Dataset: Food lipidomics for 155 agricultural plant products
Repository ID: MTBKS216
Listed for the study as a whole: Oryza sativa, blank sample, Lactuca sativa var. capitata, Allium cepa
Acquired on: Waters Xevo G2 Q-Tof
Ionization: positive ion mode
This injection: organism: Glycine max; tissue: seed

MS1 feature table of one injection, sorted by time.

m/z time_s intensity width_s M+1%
201.105 92 7.3e2 5 -
245.144 92 7.1e2 12 -
157.087 93 1.0e3 23 -
199.096 93 5.7e2 8 -
267.234 93 5.6e2 5 -
223.137 93 5.2e2 10 -
253.147 94 1.1e3 9 -
187.100 94 6.2e2 10 -
228.197 95 1.7e3 33 -
139.051 95 9.6e2 25 -
167.068 95 8.8e2 5 -
325.192 95 7.5e2 5 -
365.235 95 5.2e2 5 -
318.183 96 1.1e3 6 -
253.217 96 9.3e2 8 -
155.111 96 7.7e2 4 -
293.207 96 6.6e2 8 -
127.114 96 6.0e2 20 -
213.146 96 5.9e2 8 -
188.959 97 1.7e3 8 -
201.114 97 9.7e2 14 -
153.094 97 1.1e3 7 -
271.227 97 8.0e2 10 -
337.220 97 7.2e2 5 -
239.156 97 5.4e2 3 -
269.181 98 7.1e2 8 -
195.110 98 6.9e2 3 -
301.212 98 5.5e2 4 -
253.184 98 5.4e2 6 -
321.238 98 3.0e3 4 -
573.303 98 1.6e3 3 -
255.233 98 1.3e3 1 -
119.091 98 1.2e3 6 -
316.284 98 9.6e2 3 -
337.210 98 7.5e2 6 -
113.062 98 6.5e2 3 -
239.126 98 6.4e2 7 -
555.293 98 2.0e3 4 -
127.078 98 6.6e2 5 -
169.124 98 6.2e2 20 -
239.200 98 5.9e2 4 -
231.164 98 5.9e2 5 -
478.289 99 2.0e3 2 -
595.287 99 8.5e2 3 -
183.137 99 7.9e2 10 -
269.142 99 7.8e2 4 -
299.262 100 1.3e3 7 -
243.159 100 8.5e2 4 -
245.137 100 7.1e2 3 -
701.371 100 3.1e3 3 28
211.098 100 1.0e3 7 -
188.956 100 8.2e2 4 -
195.125 100 7.3e2 10 -
328.278 100 5.6e2 5 -
696.416 101 2.3e3 4 -
403.231 101 1.2e3 3 -
244.156 101 8.5e2 5 -
431.260 101 8.1e2 3 -
185.083 101 7.4e2 7 -
199.097 101 6.1e2 10 -
253.174 101 5.3e2 4 -
324.288 101 2.6e3 5 -
325.292 101 1.1e3 3 -
441.370 101 1.0e3 4 -
115.077 101 9.3e2 16 -
610.224 101 8.0e2 3 -
431.249 101 5.8e2 4 -
434.265 102 3.6e3 4 -
228.194 102 1.2e3 7 -
558.293 102 1.1e3 4 -
139.056 102 1.1e3 3 -
246.172 102 8.6e2 14 -
183.103 103 2.4e3 78 -
355.282 103 1.9e3 6 -
197.119 103 1.2e3 16 -
391.284 103 8.4e2 11 -
241.219 103 8.0e2 3 -
274.169 103 7.2e2 20 -
193.123 103 7.0e2 3 -
225.122 103 6.9e2 4 -
288.176 103 6.6e2 3 -
187.095 103 5.8e2 19 -
185.080 104 1.1e3 8 -
215.167 104 6.8e2 12 -
311.182 104 6.8e2 10 -
283.181 104 6.6e2 5 -
156.077 104 5.7e2 9 -
141.092 104 9.9e2 52 -
197.153 104 9.2e2 9 -
241.143 104 9.2e2 11 -
243.121 104 9.1e2 12 -
139.112 104 7.1e2 4 -
285.248 104 6.8e2 8 -
153.099 104 6.3e2 9 -
255.158 105 1.6e3 18 -
298.277 105 1.2e3 9 -
227.206 105 9.1e2 6 -
151.099 105 7.6e2 8 -
137.099 105 5.6e2 15 -
261.222 107 1.8e3 7 -
